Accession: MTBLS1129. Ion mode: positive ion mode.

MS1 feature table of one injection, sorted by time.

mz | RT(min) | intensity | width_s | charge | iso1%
322.054 | 1.45 | 7.2e3 | 9 | - | -
309.043 | 1.45 | 6.2e3 | 10 | - | -
293.073 | 1.46 | 3.7e3 | 9 | - | -
229.152 | 1.47 | 6.7e3 | 7 | - | -
154.021 | 1.47 | 6.7e3 | 6 | 2 | 18
368.051 | 1.47 | 5.6e3 | 6 | - | -
388.041 | 1.48 | 5.3e3 | 7 | - | -
429.607 | 1.48 | 2.7e3 | 4 | - | -
559.392 | 1.48 | 2.0e4 | 4 | - | -
119.035 | 1.48 | 1.3e4 | 6 | - | -
135.030 | 1.48 | 8.3e3 | 6 | - | -
638.111 | 1.48 | 6.9e3 | 4 | 1 | 24
429.066 | 1.48 | 6.7e3 | 7 | - | -
621.118 | 1.48 | 6.1e3 | 4 | 1 | 35
222.040 | 1.48 | 5.2e3 | 4 | - | -
422.099 | 1.48 | 5.1e3 | 4 | - | -
216.017 | 1.48 | 4.0e3 | 4 | - | -
369.012 | 1.48 | 3.4e3 | 7 | - | -
163.026 | 1.48 | 2.8e3 | 7 | 2 | 35
371.050 | 1.49 | 1.5e4 | 7 | 1 | 17
269.086 | 1.49 | 8.7e3 | 7 | - | -
412.076 | 1.49 | 7.3e3 | 7 | - | -
370.028 | 1.49 | 6.2e3 | 7 | - | -
237.989 | 1.49 | 5.8e3 | 7 | - | -
482.998 | 1.49 | 5.4e3 | 7 | 1 | 24
337.061 | 1.49 | 5.2e3 | 6 | - | -
205.021 | 1.49 | 5.0e3 | 6 | 1 | 25
159.027 | 1.49 | 1.4e4 | 9 | - | -
193.003 | 1.49 | 8.2e3 | 7 | - | -
308.046 | 1.50 | 9.2e3 | 10 | - | -
130.014 | 1.51 | 2.8e3 | 7 | - | -
198.941 | 1.52 | 1.3e4 | 1 | - | -
299.048 | 1.52 | 1.1e4 | 2 | - | -
88.023 | 1.52 | 9.8e3 | 1 | - | -
77.038 | 1.52 | 9.8e3 | 2 | - | -
280.100 | 1.52 | 7.9e3 | 2 | - | -
100.113 | 1.52 | 7.7e3 | 1 | - | -
151.035 | 1.52 | 7.5e3 | 23 | - | -
350.835 | 1.52 | 6.9e3 | 1 | - | -
368.847 | 1.52 | 5.6e3 | 2 | - | -
101.949 | 1.52 | 3.2e3 | 24 | - | -
307.905 | 1.54 | 2.9e3 | 13 | - | -
274.965 | 1.54 | 2.7e3 | 9 | - | -
129.979 | 1.55 | 3.1e3 | 3 | - | -
241.976 | 1.56 | 2.8e3 | 2 | - | -
257.975 | 1.57 | 5.4e3 | 9 | - | -
146.975 | 1.57 | 2.7e3 | 18 | - | -
218.974 | 1.60 | 3.9e3 | 10 | - | -
236.999 | 1.62 | 3.0e3 | 3 | - | -
255.942 | 1.63 | 7.0e3 | 4 | - | -
279.907 | 1.63 | 2.8e3 | 15 | - | -
255.945 | 1.64 | 6.9e3 | 9 | - | -
239.966 | 1.65 | 3.0e3 | 4 | - | -
279.910 | 1.65 | 2.7e3 | 3 | - | -
272.933 | 1.66 | 4.7e3 | 18 | - | -
241.983 | 1.66 | 2.8e3 | 3 | - | -
195.963 | 1.67 | 3.9e3 | 14 | - | -
357.077 | 1.67 | 2.9e3 | 49 | - | -
145.001 | 1.68 | 3.2e3 | 32 | - | -
236.999 | 1.69 | 3.0e3 | 6 | - | -
274.965 | 1.69 | 3.0e3 | 15 | - | -
128.019 | 1.70 | 2.0e4 | 53 | - | -
162.007 | 1.70 | 3.9e3 | 52 | - | -
130.014 | 1.70 | 3.3e3 | 8 | - | -
185.559 | 1.71 | 3.1e3 | 46 | - | -
290.086 | 1.71 | 3.7e3 | 6 | - | -
290.944 | 1.72 | 7.3e3 | 43 | - | -
220.023 | 1.72 | 6.6e3 | 21 | - | -
158.961 | 1.72 | 6.1e3 | 11 | - | -
160.987 | 1.73 | 1.2e4 | 25 | - | -
203.033 | 1.74 | 7.9e3 | 23 | - | -
273.955 | 1.74 | 1.2e4 | 51 | - | -
118.122 | 1.74 | 8.2e3 | 24 | 1 | 8
187.055 | 1.74 | 5.5e3 | 51 | - | -
79.018 | 1.75 | 6.2e3 | 52 | - | -
239.966 | 1.75 | 3.3e3 | 5 | - | -
185.558 | 1.76 | 2.7e3 | 9 | - | -
293.072 | 1.76 | 2.7e3 | 4 | - | -
629.099 | 1.76 | 2.7e3 | 3 | - | -
334.026 | 1.77 | 7.2e3 | 3 | 2 | 26
255.942 | 1.77 | 7.1e3 | 7 | - | -
291.052 | 1.77 | 1.4e4 | 2 | - | -
134.117 | 1.78 | 1.0e4 | 8 | 1 | 8
159.027 | 1.78 | 7.0e3 | 3 | - | -
257.975 | 1.78 | 5.9e3 | 17 | - | -
218.974 | 1.79 | 3.9e3 | 5 | - | -
350.658 | 1.80 | 1.8e4 | 3 | 2 | 31
393.146 | 1.80 | 2.9e3 | 3 | 2 | 29
656.345 | 1.80 | 3.6e3 | 2 | - | -
358.646 | 1.80 | 2.7e3 | 2 | - | -
290.944 | 1.81 | 6.6e3 | 5 | - | -
339.664 | 1.81 | 3.0e3 | 3 | 2 | 49
185.022 | 1.81 | 6.2e3 | 34 | - | -
297.111 | 1.82 | 4.6e3 | 3 | - | -
285.667 | 1.82 | 3.5e3 | 2 | 2 | 38
297.105 | 1.82 | 5.9e3 | 2 | - | -
412.251 | 1.82 | 3.4e3 | 2 | - | -
385.223 | 1.82 | 2.8e3 | 2 | 2 | 41
246.206 | 1.83 | 3.7e3 | 2 | - | -
453.120 | 1.83 | 3.1e3 | 4 | - | -
167.011 | 1.84 | 9.1e3 | 22 | - | -
165.046 | 1.84 | 6.0e3 | 121 | - | -
192.065 | 1.84 | 4.1e3 | 3 | - | -
202.013 | 1.84 | 3.5e3 | 23 | - | -
319.635 | 1.84 | 3.5e3 | 3 | 2 | 31
594.298 | 1.84 | 3.2e3 | 3 | 1 | 31
241.976 | 1.84 | 2.8e3 | 7 | - | -
236.999 | 1.85 | 3.0e3 | 8 | - | -
255.945 | 1.85 | 6.9e3 | 2 | - | -
321.108 | 1.85 | 3.9e3 | 2 | 2 | 31
603.260 | 1.85 | 3.5e3 | 3 | - | -
467.572 | 1.86 | 3.0e3 | 2 | - | -
334.520 | 1.87 | 2.0e4 | 2 | - | -
668.028 | 1.87 | 1.6e4 | 2 | - | -
338.047 | 1.87 | 1.1e4 | 2 | - | -
280.674 | 1.87 | 8.9e3 | 2 | - | -
560.335 | 1.87 | 4.2e3 | 2 | - | -
257.348 | 1.87 | 3.8e3 | 2 | - | -
299.645 | 1.87 | 2.9e3 | 1 | - | -
136.062 | 1.87 | 2.0e4 | 3 | - | -
278.071 | 1.87 | 1.2e4 | 2 | - | -
388.010 | 1.87 | 9.0e3 | 2 | 2 | 30
397.014 | 1.87 | 7.0e3 | 2 | 2 | 27
691.064 | 1.87 | 6.7e3 | 2 | - | -
652.063 | 1.87 | 6.2e3 | 2 | - | -
383.009 | 1.87 | 6.1e3 | 3 | - | -
374.009 | 1.87 | 5.6e3 | 2 | - | -
582.320 | 1.87 | 4.2e3 | 2 | - | -
375.553 | 1.87 | 3.6e3 | 2 | - | -
250.090 | 1.87 | 3.5e3 | 1 | - | -
325.506 | 1.87 | 3.2e3 | 2 | - | -
487.750 | 1.87 | 3.1e3 | 2 | 2 | 54
396.501 | 1.87 | 3.0e3 | 4 | - | -
380.019 | 1.87 | 3.0e3 | 2 | 2 | 41
461.044 | 1.87 | 2.9e3 | 1 | - | -
675.093 | 1.87 | 2.9e3 | 2 | - | -
413.204 | 1.87 | 2.9e3 | 3 | - | -
272.169 | 1.87 | 2.8e3 | 2 | - | -
364.043 | 1.87 | 2.7e3 | 2 | - | -
335.055 | 1.88 | 1.3e4 | 2 | 2 | 22
556.004 | 1.88 | 1.3e4 | 2 | - | -
363.037 | 1.88 | 8.2e3 | 2 | 2 | 25
324.059 | 1.88 | 7.0e3 | 2 | - | -
330.056 | 1.88 | 6.2e3 | 2 | - | -
680.081 | 1.88 | 3.9e3 | 1 | - | -
464.083 | 1.88 | 3.7e3 | 4 | - | -
574.132 | 1.88 | 3.3e3 | 2 | - | -
466.372 | 1.88 | 3.1e3 | 2 | - | -
405.507 | 1.88 | 2.9e3 | 2 | 2 | 64
382.007 | 1.88 | 2.9e3 | 2 | - | -
518.057 | 1.88 | 1.1e4 | 2 | - | -
354.530 | 1.88 | 8.4e3 | 2 | - | -
420.078 | 1.88 | 5.3e3 | 2 | - | -
396.008 | 1.88 | 4.5e3 | 2 | 2 | 69
405.012 | 1.88 | 4.4e3 | 3 | - | -
153.040 | 1.88 | 4.1e3 | 2 | - | -
373.002 | 1.88 | 3.6e3 | 2 | - | -
574.013 | 1.88 | 3.6e3 | 3 | - | -
558.056 | 1.88 | 3.3e3 | 3 | - | -
135.030 | 1.88 | 3.3e3 | 2 | - | -
490.569 | 1.89 | 5.6e3 | 2 | 2 | 40
707.050 | 1.89 | 5.5e3 | 3 | - | -
294.537 | 1.89 | 3.7e3 | 4 | - | -
124.086 | 1.89 | 3.2e3 | 6 | - | -
332.704 | 1.89 | 3.1e3 | 2 | 3 | 79
498.553 | 1.89 | 2.0e4 | 2 | 2 | 49
310.176 | 1.89 | 1.1e4 | 6 | 1 | 17
263.068 | 1.89 | 9.8e3 | 3 | - | -
517.531 | 1.89 | 6.9e3 | 2 | 1 | 21
506.547 | 1.89 | 6.3e3 | 2 | 2 | 37
738.369 | 1.89 | 3.2e3 | 2 | 1 | 43
487.043 | 1.90 | 9.5e3 | 3 | - | -
487.574 | 1.90 | 8.3e3 | 2 | 2 | 38
468.067 | 1.90 | 7.7e3 | 2 | 2 | 32
506.012 | 1.90 | 4.0e3 | 3 | - | -
716.391 | 1.90 | 2.9e3 | 1 | - | -
486.282 | 1.90 | 2.8e3 | 3 | 2 | 53
267.029 | 1.90 | 1.0e4 | 3 | - | -
487.038 | 1.90 | 9.5e3 | 3 | - | -
346.525 | 1.90 | 7.7e3 | 2 | - | -
692.043 | 1.90 | 7.3e3 | 2 | - | -
355.531 | 1.90 | 4.7e3 | 2 | - | -
245.058 | 1.90 | 4.7e3 | 3 | - | -
388.503 | 1.90 | 4.3e3 | 2 | - | -
247.128 | 1.90 | 3.3e3 | 2 | - | -
272.021 | 1.90 | 2.9e3 | 2 | - | -
102.046 | 1.91 | 1.9e4 | 2 | - | -
91.054 | 1.91 | 1.6e4 | 2 | 1 | 8
119.072 | 1.91 | 1.4e4 | 2 | - | -
131.049 | 1.91 | 1.1e4 | 1 | - | -
93.069 | 1.91 | 9.0e3 | 2 | - | -
188.068 | 1.91 | 8.2e3 | 3 | - | -
77.038 | 1.91 | 8.1e3 | 2 | - | -
302.000 | 1.91 | 7.8e3 | 3 | - | -
204.033 | 1.91 | 7.5e3 | 2 | 1 | 8
333.991 | 1.91 | 7.4e3 | 2 | - | -
120.870 | 1.91 | 5.7e3 | 1 | - | -
234.059 | 1.91 | 5.6e3 | 3 | - | -
572.137 | 1.91 | 4.8e3 | 2 | - | -
453.064 | 1.91 | 4.5e3 | 2 | 1 | 27
117.056 | 1.91 | 4.4e3 | 3 | - | -
935.122 | 1.91 | 4.2e3 | 2 | 1 | 32
210.051 | 1.91 | 4.1e3 | 2 | - | -
391.095 | 1.91 | 3.8e3 | 2 | - | -
107.048 | 1.91 | 2.9e3 | 3 | - | -
279.092 | 1.91 | 7.8e3 | 42 | 1 | 18
339.068 | 1.91 | 3.4e3 | 31 | - | -
447.596 | 1.91 | 2.7e3 | 1 | - | -
550.116 | 1.92 | 7.5e3 | 2 | 1 | 18
439.597 | 1.92 | 6.5e3 | 2 | - | -
510.558 | 1.92 | 5.2e3 | 2 | 2 | 40
492.084 | 1.92 | 4.0e3 | 2 | - | -
592.608 | 1.92 | 3.6e3 | 3 | 2 | 69
458.572 | 1.92 | 3.5e3 | 2 | - | -
499.581 | 1.92 | 3.4e3 | 3 | 2 | 45
589.137 | 1.92 | 1.4e4 | 2 | 1 | 20
306.049 | 1.92 | 1.2e4 | 1 | 2 | 22
629.135 | 1.92 | 3.6e3 | 2 | - | -
281.110 | 1.92 | 2.9e3 | 2 | - | -
573.142 | 1.93 | 9.5e3 | 2 | 1 | 21
462.100 | 1.93 | 7.8e3 | 2 | - | -
314.045 | 1.93 | 5.2e3 | 2 | - | -
315.055 | 1.93 | 4.1e3 | 2 | 2 | 20
476.035 | 1.93 | 3.7e3 | 2 | - | -
287.076 | 1.93 | 2.8e3 | 2 | - | -
479.287 | 1.93 | 2.8e3 | 2 | - | -
298.115 | 1.93 | 1.1e4 | 1 | - | -
440.090 | 1.93 | 7.7e3 | 2 | 2 | 31
499.042 | 1.93 | 4.5e3 | 3 | - | -
329.204 | 1.93 | 3.5e3 | 2 | 2 | 41
618.205 | 1.93 | 3.4e3 | 1 | - | -
438.601 | 1.93 | 3.0e3 | 2 | 3 | 95
329.457 | 1.93 | 3.0e3 | 2 | - | -
244.165 | 1.94 | 1.6e4 | 2 | 1 | 14
357.248 | 1.94 | 1.1e4 | 3 | 1 | 18
459.064 | 1.94 | 5.4e3 | 2 | - | -
179.129 | 1.94 | 5.1e3 | 2 | - | -
472.282 | 1.94 | 4.3e3 | 1 | 2 | 46
385.717 | 1.94 | 3.8e3 | 2 | - | -
438.743 | 1.94 | 2.8e3 | 2 | - | -
440.967 | 1.94 | 6.4e3 | 2 | 2 | 48
441.217 | 1.94 | 6.3e3 | 2 | 2 | 35
308.685 | 1.94 | 5.8e3 | 2 | 2 | 49
587.619 | 1.94 | 4.7e3 | 2 | 3 | 90
483.275 | 1.94 | 4.6e3 | 2 | - | -
600.600 | 1.94 | 3.9e3 | 2 | - | -
467.059 | 1.94 | 3.6e3 | 2 | - | -
450.452 | 1.94 | 3.3e3 | 2 | - | -
450.704 | 1.94 | 2.8e3 | 2 | - | -
593.302 | 1.95 | 1.0e4 | 2 | 1 | 34
285.169 | 1.95 | 8.4e3 | 2 | - | -
459.599 | 1.95 | 7.1e3 | 1 | 2 | 33
255.942 | 1.95 | 6.7e3 | 2 | - | -
392.711 | 1.95 | 5.7e3 | 2 | 2 | 37
401.214 | 1.95 | 3.2e3 | 2 | - | -
364.706 | 1.96 | 1.4e4 | 2 | 2 | 33
386.687 | 1.96 | 9.0e3 | 2 | 2 | 56
375.696 | 1.96 | 4.1e3 | 2 | 2 | 48
478.575 | 1.96 | 3.6e3 | 2 | 2 | 48
751.382 | 1.96 | 3.6e3 | 2 | - | -
398.176 | 1.96 | 3.6e3 | 2 | 2 | 47
381.722 | 1.96 | 3.5e3 | 2 | - | -
383.677 | 1.96 | 2.7e3 | 2 | - | -
240.102 | 1.96 | 1.6e4 | 2 | - | -
412.697 | 1.96 | 4.3e3 | 2 | - | -
262.083 | 1.96 | 4.2e3 | 2 | - | -
250.093 | 1.97 | 1.6e4 | 2 | - | -
447.549 | 1.97 | 3.4e3 | 3 | - | -
346.965 | 1.97 | 3.3e3 | 2 | 2 | 47
347.213 | 1.97 | 3.1e3 | 2 | - | -
612.076 | 1.97 | 3.0e3 | 4 | - | -
263.596 | 1.97 | 2.1e4 | 2 | 2 | 27
306.543 | 1.97 | 1.1e4 | 2 | 2 | 22
328.695 | 1.98 | 1.3e4 | 2 | 2 | 38
305.085 | 1.98 | 9.3e3 | 2 | 1 | 13
315.547 | 1.98 | 4.1e3 | 2 | - | -
350.706 | 1.98 | 3.8e3 | 3 | 2 | 45
408.222 | 1.98 | 1.3e4 | 2 | - | -
282.119 | 1.98 | 1.3e4 | 2 | - | -
498.230 | 1.98 | 7.7e3 | 2 | 2 | 55
265.080 | 1.98 | 6.5e3 | 2 | - | -
520.212 | 1.98 | 5.3e3 | 2 | 2 | 46
430.205 | 1.98 | 5.2e3 | 2 | - | -
337.810 | 1.98 | 5.1e3 | 2 | 3 | 51
506.216 | 1.98 | 4.0e3 | 2 | 2 | 48
465.704 | 1.98 | 3.7e3 | 2 | 2 | 40
427.196 | 1.98 | 3.7e3 | 2 | - | -
452.096 | 1.98 | 3.6e3 | 2 | 2 | 36
167.551 | 1.98 | 3.5e3 | 4 | - | -
150.076 | 1.98 | 3.1e3 | 2 | - | -
419.209 | 1.98 | 3.0e3 | 2 | - | -
443.724 | 1.98 | 2.7e3 | 2 | - | -
487.738 | 1.99 | 6.8e3 | 3 | - | -
239.969 | 1.99 | 3.9e3 | 3 | - | -
370.203 | 1.99 | 3.7e3 | 2 | - | -
416.165 | 2.00 | 2.9e3 | 2 | 3 | 65
546.803 | 2.01 | 9.4e3 | 2 | 2 | 63
601.768 | 2.01 | 5.9e3 | 2 | 2 | 63
377.522 | 2.01 | 5.7e3 | 2 | 3 | 67
612.755 | 2.01 | 5.4e3 | 2 | 2 | 51
600.343 | 2.01 | 4.5e3 | 1 | - | -
381.701 | 2.01 | 1.1e4 | 2 | - | -
272.169 | 2.01 | 4.1e3 | 2 | - | -
374.876 | 2.01 | 3.9e3 | 3 | - | -
88.952 | 2.02 | 1.7e4 | 1 | - | -
318.880 | 2.02 | 1.0e4 | 1 | - | -
231.908 | 2.02 | 6.7e3 | 16 | - | -
299.046 | 2.02 | 5.9e3 | 2 | - | -
77.038 | 2.02 | 5.3e3 | 1 | - | -
280.096 | 2.02 | 5.3e3 | 1 | - | -
101.950 | 2.02 | 4.2e3 | 38 | - | -
122.097 | 2.02 | 2.9e3 | 2 | - | -
216.950 | 2.02 | 2.8e3 | 7 | - | -
126.989 | 2.02 | 4.4e3 | 16 | - | -
241.979 | 2.02 | 2.8e3 | 2 | - | -
370.729 | 2.03 | 4.1e3 | 2 | 2 | 52
218.974 | 2.03 | 3.9e3 | 11 | - | -
427.223 | 2.04 | 8.4e3 | 2 | - | -
326.144 | 2.04 | 4.9e3 | 2 | - | -
316.181 | 2.04 | 3.1e3 | 4 | - | -
337.196 | 2.05 | 3.6e3 | 3 | 2 | 46
259.153 | 2.05 | 2.8e3 | 2 | - | -
472.241 | 2.05 | 2.0e4 | 2 | 1 | 21
247.128 | 2.05 | 6.8e3 | 2 | - | -
255.598 | 2.05 | 4.9e3 | 3 | - | -
438.738 | 2.05 | 3.8e3 | 2 | - | -
137.045 | 2.05 | 3.1e3 | 3 | - | -
274.965 | 2.05 | 2.7e3 | 35 | - | -
156.041 | 2.06 | 5.9e3 | 97 | - | -
236.070 | 2.06 | 5.6e3 | 3 | - | -
273.061 | 2.06 | 3.3e3 | 2 | - | -
495.259 | 2.07 | 4.5e3 | 2 | 2 | 55
70.012 | 2.07 | 4.3e3 | 70 | - | -
295.129 | 2.07 | 9.1e3 | 2 | 1 | 15
572.765 | 2.07 | 5.1e3 | 3 | - | -
572.515 | 2.07 | 4.6e3 | 3 | 2 | 76
360.201 | 2.08 | 1.2e4 | 2 | 3 | 61
257.975 | 2.08 | 4.8e3 | 11 | - | -
572.520 | 2.08 | 4.3e3 | 3 | 2 | 82
679.289 | 2.08 | 2.9e3 | 2 | - | -
318.166 | 2.08 | 9.3e3 | 2 | 2 | 34
118.122 | 2.08 | 5.4e3 | 21 | - | -
525.246 | 2.08 | 3.1e3 | 2 | 1 | 29
172.072 | 2.10 | 4.0e3 | 2 | - | -
387.667 | 2.10 | 2.8e3 | 2 | - | -
279.168 | 2.11 | 1.9e4 | 2 | - | -
195.121 | 2.11 | 8.0e3 | 2 | - | -
138.541 | 2.11 | 3.5e3 | 2 | - | -
129.536 | 2.11 | 2.8e3 | 2 | - | -
299.091 | 2.11 | 2.8e3 | 1 | - | -
233.077 | 2.11 | 6.9e3 | 2 | - | -
150.048 | 2.11 | 3.7e3 | 2 | - | -
219.108 | 2.11 | 3.5e3 | 2 | - | -
352.148 | 2.12 | 4.4e3 | 2 | 2 | 39
659.326 | 2.12 | 2.8e3 | 2 | - | -
236.070 | 2.13 | 5.0e3 | 7 | - | -
425.681 | 2.14 | 5.4e3 | 2 | 2 | 34
300.687 | 2.14 | 4.4e3 | 2 | 2 | 38
310.176 | 2.14 | 3.2e3 | 3 | - | -
424.195 | 2.15 | 1.9e4 | 2 | 2 | 43
409.171 | 2.15 | 1.5e4 | 2 | 2 | 29
413.203 | 2.15 | 4.5e3 | 3 | 2 | 47
402.212 | 2.15 | 4.4e3 | 2 | 2 | 43
432.177 | 2.15 | 3.2e3 | 1 | 2 | 51
387.189 | 2.15 | 3.1e3 | 2 | - | -
406.202 | 2.15 | 2.8e3 | 2 | 2 | 74
450.262 | 2.15 | 6.1e3 | 2 | 2 | 53
201.123 | 2.15 | 6.0e3 | 3 | - | -
495.059 | 2.15 | 3.8e3 | 2 | - | -
803.411 | 2.15 | 3.5e3 | 2 | - | -
494.856 | 2.15 | 3.4e3 | 2 | - | -
236.999 | 2.15 | 3.2e3 | 12 | - | -
257.975 | 2.16 | 4.8e3 | 8 | 1 | 23
229.118 | 2.16 | 3.9e3 | 2 | - | -
635.806 | 2.16 | 4.7e3 | 3 | - | -
404.222 | 2.16 | 3.7e3 | 2 | 3 | 76
263.154 | 2.16 | 3.4e3 | 3 | 2 | 31
431.534 | 2.17 | 7.2e3 | 2 | 3 | 69
236.073 | 2.17 | 5.1e3 | 9 | - | -
218.974 | 2.17 | 3.9e3 | 29 | - | -
202.013 | 2.17 | 4.3e3 | 85 | - | -
147.035 | 2.17 | 2.9e3 | 10 | - | -
267.169 | 2.17 | 2.7e3 | 2 | - | -
243.130 | 2.18 | 2.8e3 | 2 | - | -
406.233 | 2.18 | 6.0e3 | 2 | 3 | 57
169.045 | 2.18 | 3.4e3 | 16 | - | -
408.885 | 2.19 | 1.1e4 | 2 | 3 | 62
218.151 | 2.19 | 5.8e3 | 76 | - | -
343.126 | 2.19 | 5.2e3 | 2 | 2 | 34
239.969 | 2.19 | 4.8e3 | 2 | - | -
543.619 | 2.19 | 3.3e3 | 3 | - | -
201.043 | 2.20 | 8.9e3 | 2 | - | -
207.111 | 2.20 | 4.1e3 | 2 | - | -
378.216 | 2.20 | 3.1e3 | 2 | 2 | 33
389.238 | 2.20 | 2.7e3 | 1 | - | -
139.018 | 2.20 | 7.7e3 | 129 | - | -
98.536 | 2.20 | 4.0e3 | 2 | - | -
384.556 | 2.20 | 2.8e3 | 3 | - | -
460.719 | 2.21 | 3.8e3 | 2 | 2 | 59
493.691 | 2.21 | 2.9e3 | 2 | - | -
